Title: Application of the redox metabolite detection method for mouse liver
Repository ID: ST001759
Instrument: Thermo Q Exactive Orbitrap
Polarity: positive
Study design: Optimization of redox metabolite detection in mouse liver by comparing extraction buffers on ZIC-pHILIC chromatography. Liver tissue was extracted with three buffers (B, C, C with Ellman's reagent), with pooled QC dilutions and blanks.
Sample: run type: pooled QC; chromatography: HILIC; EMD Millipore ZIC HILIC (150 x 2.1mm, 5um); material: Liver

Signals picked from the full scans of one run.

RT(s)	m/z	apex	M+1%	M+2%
593	529.046	1.3e5	24	-
593	139.018	9.4e4	-	-
593	273.000	7.9e4	-	-
593	364.072	7.5e4	-	-
593	116.034	6.2e4	-	-
593	113.071	5.8e4	-	-
593	139.055	5.6e4	-	-
593	287.221	4.6e4	-	-
593	139.988	4.3e4	-	-
593	126.266	4.3e4	-	-
593	236.017	4.3e4	-	-
593	277.043	4.0e4	-	-
593	699.063	4.0e4	-	-
593	237.169	3.9e4	-	-
593	177.033	3.7e4	-	-
593	570.456	3.5e4	-	-
593	754.073	3.3e4	-	-
595	298.096	1.9e5	-	-
595	306.058	1.7e5	-	-
595	345.105	1.2e5	-	-
595	184.087	1.1e5	-	-
595	86.096	7.9e4	-	-
595	715.029	5.5e4	-	-
595	270.097	4.7e4	-	-
595	327.078	4.2e4	-	-
595	760.583	3.8e4	-	-
595	612.182	3.6e4	-	-
595	182.165	3.5e4	-	-
596	356.087	1.2e5	-	-
596	416.054	7.6e4	-	-
596	721.045	6.4e4	-	-
596	293.021	5.9e4	-	-
596	611.102	5.6e4	-	-
596	932.096	5.2e4	-	-
596	324.045	5.0e4	-	-
596	159.138	4.4e4	-	-
596	120.044	4.1e4	-	-
596	278.269	3.9e4	-	-
596	470.029	2.9e4	-	-
598	190.047	1.8e5	-	-
598	302.063	1.5e5	-	-
598	561.012	1.3e5	-	-
598	155.010	1.2e5	-	-
598	382.981	1.1e5	-	-
598	284.053	1.1e5	-	-
598	251.994	9.1e4	-	-
598	554.995	8.8e4	-	-
598	258.984	7.7e4	-	-
598	405.000	6.6e4	-	-
598	417.040	3.8e4	-	-
598	82.014	3.5e4	-	-
598	180.160	3.1e4	-	-
598	240.142	2.8e4	-	-
599	310.113	1.6e5	-	-
599	622.033	1.5e5	-	-
599	464.373	1.2e5	33	-
599	425.022	8.3e4	-	-
599	176.962	7.4e4	-	-
599	353.020	7.2e4	-	-
599	375.002	5.9e4	-	-
599	199.017	5.3e4	-	-
599	367.004	5.1e4	-	-
599	475.095	5.0e4	-	-
599	468.016	4.8e4	-	-
599	447.004	4.6e4	-	-
599	214.047	4.5e4	-	-
599	210.977	4.4e4	-	-
599	210.196	4.1e4	-	-
599	173.154	3.8e4	-	-
599	451.022	3.7e4	-	-
599	181.122	3.2e4	-	-
599	405.299	3.0e4	-	-
601	216.985	1.9e5	-	-
601	253.008	1.5e5	-	-
601	139.018	1.3e5	-	-
601	272.980	9.7e4	-	-
601	336.140	8.1e4	-	-
601	491.033	7.8e4	-	-
601	600.051	6.0e4	-	-
601	296.056	5.9e4	-	-
601	137.046	5.3e4	-	-
601	145.061	5.0e4	-	-
601	292.102	4.7e4	-	-
601	458.178	3.9e4	-	-
601	410.980	3.5e4	-	-
601	125.096	3.2e4	-	-
603	360.150	1.8e5	-	-
603	97.028	1.6e5	-	-
603	335.064	1.1e5	-	-
603	120.066	1.0e5	-	-
603	541.021	6.5e4	-	-
603	325.113	5.4e4	-	-
603	482.198	4.8e4	-	-
603	435.300	4.1e4	-	-
603	178.071	3.5e4	-	-
603	156.138	2.9e4	-	-
603	179.128	2.5e4	-	-
605	671.061	1.5e5	-	-
605	213.016	1.5e5	-	-
605	572.488	9.3e4	-	-
605	339.070	8.1e4	-	-
605	752.071	7.7e4	-	-
605	774.053	5.3e4	-	-
605	559.095	4.5e4	-	-
605	275.052	4.4e4	-	-
605	157.134	4.3e4	-	-
605	126.055	3.8e4	-	-
605	408.273	2.9e4	-	-
607	212.043	2.3e5	-	-
607	245.113	1.8e5	-	-
607	422.036	1.3e5	-	-
607	649.079	1.2e5	-	-
607	932.126	6.4e4	-	-
607	210.061	6.2e4	-	-
607	370.101	5.9e4	-	-
607	954.106	5.9e4	-	-
607	308.091	4.2e4	-	-
609	276.119	2.1e5	12	-
609	405.009	1.6e5	-	-
609	369.007	1.2e5	-	-
609	188.055	9.6e4	-	-
609	342.069	9.3e4	-	-
609	625.115	8.9e4	-	-
609	145.050	7.3e4	-	-
609	381.100	7.2e4	-	-
609	196.073	7.1e4	-	-
609	376.145	6.2e4	-	-
609	355.068	5.0e4	-	-
609	142.050	4.7e4	-	-
609	112.051	4.1e4	-	-
609	124.039	2.9e4	-	-
612	652.053	1.7e5	-	-
612	353.112	1.6e5	-	-
612	511.097	1.5e5	-	-
612	139.018	1.4e5	-	-
612	646.037	6.5e4	-	-
612	388.181	4.9e4	-	-
612	182.058	3.6e4	-	-
612	180.159	2.5e4	-	-
614	116.071	2.1e5	-	-
614	160.133	1.7e5	-	-
614	240.096	1.6e5	-	-
614	224.084	1.5e5	-	-
614	146.092	1.2e5	-	-
614	148.080	1.2e5	-	-
614	261.144	1.1e5	-	-
614	172.072	1.0e5	-	-
614	158.118	1.0e5	-	-
614	191.066	8.8e4	-	-
614	166.086	8.5e4	-	-
614	304.175	6.8e4	-	-
614	227.064	6.7e4	-	-
614	237.196	5.4e4	-	-
614	214.969	5.1e4	-	-
614	150.113	4.6e4	-	-
614	472.001	4.5e4	-	-
614	110.071	3.4e4	-	-
614	674.033	3.2e4	-	-
614	685.202	3.1e4	-	-
616	231.097	1.8e5	-	-
616	260.053	9.5e4	-	-
616	268.104	9.0e4	-	-
616	174.998	8.2e4	-	-
616	760.583	7.5e4	-	-
616	156.987	6.2e4	-	-
616	184.181	5.5e4	-	-
616	450.158	4.8e4	-	-
616	380.241	4.4e4	-	-
616	256.263	4.2e4	-	-
616	482.405	3.9e4	-	-
616	125.107	3.9e4	-	-
616	408.273	3.7e4	-	-
616	117.102	3.5e4	-	-
616	438.379	3.0e4	-	-
616	155.118	2.6e4	-	-
618	255.008	1.3e5	-	-
618	436.342	1.2e5	-	-
618	262.103	1.1e5	-	-
618	156.991	8.9e4	-	-
618	115.964	6.2e4	-	-
618	196.980	5.8e4	-	-
618	177.055	4.7e4	-	-
618	251.034	4.6e4	-	-
618	158.986	4.3e4	-	-
618	144.987	3.9e4	-	-
618	612.181	3.5e4	-	-
618	350.326	3.1e4	-	-
618	476.199	2.6e4	-	-
618	284.085	2.6e4	-	-
620	439.142	9.7e4	-	-
620	236.998	6.5e4	-	-
620	213.048	6.1e4	-	-
620	217.107	3.6e4	-	-
620	427.031	3.6e4	-	-
620	200.201	2.9e4	-	-
620	381.079	2.6e4	-	-
623	119.090	6.5e4	-	-
623	126.103	4.5e4	-	-
623	387.010	4.1e4	-	-
623	187.071	3.5e4	-	-
623	250.051	2.9e4	-	-
623	135.081	2.4e4	-	-
623	178.131	2.3e4	-	-
625	393.018	1.9e5	-	-
625	128.954	1.8e5	-	-
625	299.121	1.1e5	-	-
625	275.171	7.8e4	-	-
625	697.101	6.9e4	-	-
625	239.128	3.5e4	-	-
625	292.114	3.3e4	-	-
625	125.096	3.1e4	-	-
625	179.128	2.8e4	-	-
625	243.965	2.6e4	-	-
625	405.300	2.2e4	-	-
627	139.018	1.7e5	-	-
627	239.014	6.4e4	-	-
627	235.092	5.5e4	-	-
627	274.990	5.4e4	-	-
627	436.142	4.0e4	-	-
627	435.300	3.2e4	-	-
627	139.075	3.1e4	-	-
627	241.049	2.9e4	-	-
627	162.929	2.9e4	-	-
627	314.147	2.8e4	-	-
627	136.950	2.7e4	-	-
627	173.154	2.6e4	-	-
627	82.014	2.5e4	-	-
627	172.097	2.4e4	-	-
627	169.086	2.3e4	-	-
627	96.044	2.2e4	-	-
629	309.129	2.1e5	-	-
629	262.151	1.3e5	-	-
629	343.143	7.5e4	-	-
629	204.134	5.3e4	-	-
629	365.124	5.3e4	-	-
629	490.073	4.6e4	-	-
629	146.093	3.9e4	-	-
629	182.190	3.7e4	-	-
629	438.379	3.0e4	-	-
629	526.431	3.0e4	-	-
629	173.165	2.9e4	-	-
629	200.165	2.7e4	-	-
629	178.123	2.6e4	-	-
629	144.928	2.5e4	-	-
629	122.097	2.4e4	-	-
629	168.138	2.2e4	-	-
631	232.140	1.7e5	-	-
631	354.139	6.4e4	-	-
631	475.095	4.6e4	-	-
631	178.993	4.1e4	-	-
631	417.040	3.2e4	-	-
631	115.075	2.9e4	-	-
631	126.091	2.7e4	-	-
631	169.134	2.5e4	-	-
634	164.008	2.3e5	-	-
634	346.041	1.2e5	-	-
634	185.990	1.1e5	-	-
634	205.035	3.6e4	-	-
634	667.122	2.5e4	-	-
634	244.191	2.3e4	-	-
636	402.056	8.0e4	-	-
636	424.038	5.7e4	-	-
636	260.053	5.2e4	-	-
636	112.051	4.5e4	-	-
636	177.091	4.2e4	-	-
636	120.966	4.1e4	-	-
636	220.004	3.9e4	-	-
636	237.170	3.2e4	-	-
636	425.044	2.8e4	-	-
636	248.088	2.7e4	-	-
636	136.076	2.6e4	-	-
638	262.907	1.4e5	-	-
638	218.984	1.2e5	-	-
638	263.124	1.2e5	-	-
638	545.461	9.8e4	-	-
638	402.160	7.6e4	-	-
638	492.405	6.6e4	-	-
638	203.007	6.5e4	-	-
638	283.967	6.5e4	-	-
638	145.050	6.4e4	-	-
638	448.290	5.5e4	-	-
638	372.066	4.7e4	-	-
638	297.916	4.5e4	-	-
638	395.058	4.4e4	-	-
638	358.980	4.2e4	-	-
638	403.305	4.0e4	-	-
638	226.097	3.6e4	-	-
638	325.113	3.5e4	-	-
638	335.135	3.4e4	-	-
638	121.040	3.3e4	-	-
638	177.958	2.8e4	-	-
638	125.107	2.8e4	-	-
638	465.377	2.8e4	-	-
638	340.268	2.8e4	-	-
638	116.107	2.7e4	-	-
638	179.128	2.7e4	-	-
638	240.925	2.6e4	-	-
638	360.996	2.5e4	-	-
640	109.028	1.4e5	-	-
640	305.001	1.3e5	-	-
640	380.858	8.0e4	-	-
640	306.095	7.4e4	-	-
640	278.063	6.8e4	-	-
640	300.892	6.5e4	-	-
640	373.911	4.9e4	-	-
640	452.844	4.5e4	-	-
640	176.962	4.4e4	-	-
640	424.960	4.4e4	-	-
640	430.862	3.7e4	-	-
640	260.011	3.6e4	-	-
640	395.893	3.5e4	-	-
640	437.345	3.1e4	-	-
640	338.144	3.0e4	-	-
640	247.227	2.9e4	-	-
640	357.934	2.8e4	-	-
640	354.867	2.8e4	-	-
640	312.167	2.8e4	-	-
640	543.049	2.8e4	-	-
640	118.069	2.5e4	-	-
642	357.056	8.7e4	-	-
642	402.978	7.0e4	-	-
642	207.005	6.3e4	-	-
642	263.053	4.9e4	-	-
642	316.961	4.7e4	-	-
642	275.934	4.0e4	-	-
642	298.993	3.5e4	-	-
642	236.995	3.1e4	-	-
642	122.060	3.0e4	-	-
642	528.162	3.0e4	-	-
642	436.866	2.7e4	-	-
642	159.065	2.5e4	-	-
642	122.097	2.4e4	-	-
642	516.920	2.3e4	-	-
644	631.149	1.8e5	22	-
644	653.131	5.8e4	-	-
644	190.050	5.3e4	-	-
644	74.060	3.2e4	-	-
644	573.491	3.1e4	-	-
644	759.221	3.0e4	-	-
644	142.086	2.9e4	-	-
644	327.253	2.7e4	-	-
644	135.081	2.6e4	-	-
644	210.170	2.2e4	-	-
644	153.132	2.1e4	-	-
647	223.075	2.0e5	-	-
647	522.203	1.1e5	37	-
647	276.155	9.8e4	-	-
647	225.016	4.9e4	-	-
647	464.912	3.8e4	-	-
647	686.200	2.7e4	-	-
647	153.128	2.3e4	-	-
649	261.037	2.3e5	-	-
649	290.134	1.1e5	-	-
649	335.011	9.0e4	-	-
649	336.105	8.3e4	-	-
649	372.952	6.6e4	-	-
649	432.988	6.2e4	-	-
649	219.134	5.8e4	-	-
649	573.059	3.7e4	-	-
649	278.269	3.6e4	-	-
649	127.075	3.4e4	-	-
649	391.007	2.9e4	-	-
649	166.086	2.8e4	-	-
649	139.075	2.4e4	-	-
651	233.149	1.7e5	-	-
651	140.995	1.1e5	-	-
651	290.063	7.7e4	-	-
651	255.026	7.4e4	-	-
651	139.039	6.3e4	-	-
651	291.047	3.9e4	-	-
651	216.018	3.3e4	-	-
651	180.160	2.9e4	-	-
651	200.201	2.8e4	-	-
651	231.159	2.6e4	-	-
651	162.998	2.3e4	-	-
653	214.048	1.0e5	-	-
653	231.011	6.4e4	-	-
653	469.050	6.1e4	-	-
653	205.082	5.0e4	-	-
653	482.997	4.0e4	-	-
653	380.241	3.8e4	-	-
653	156.138	3.7e4	-	-
653	181.122	3.1e4	-	-
653	476.394	3.1e4	-	-
653	185.117	2.8e4	-	-
653	251.047	2.7e4	-	-
653	185.154	2.5e4	-	-
653	251.070	2.3e4	-	-
653	164.136	2.2e4	-	-
655	181.008	1.8e5	-	-
655	527.159	1.7e5	-	-
655	389.132	1.3e5	-	-
655	284.197	1.1e5	-	-
655	303.047	9.5e4	-	-
655	529.970	9.1e4	-	-
655	570.999	5.5e4	-	-
655	274.975	5.2e4	-	-
655	308.091	4.1e4	-	-
655	97.028	3.9e4	-	-
655	437.345	3.9e4	-	-
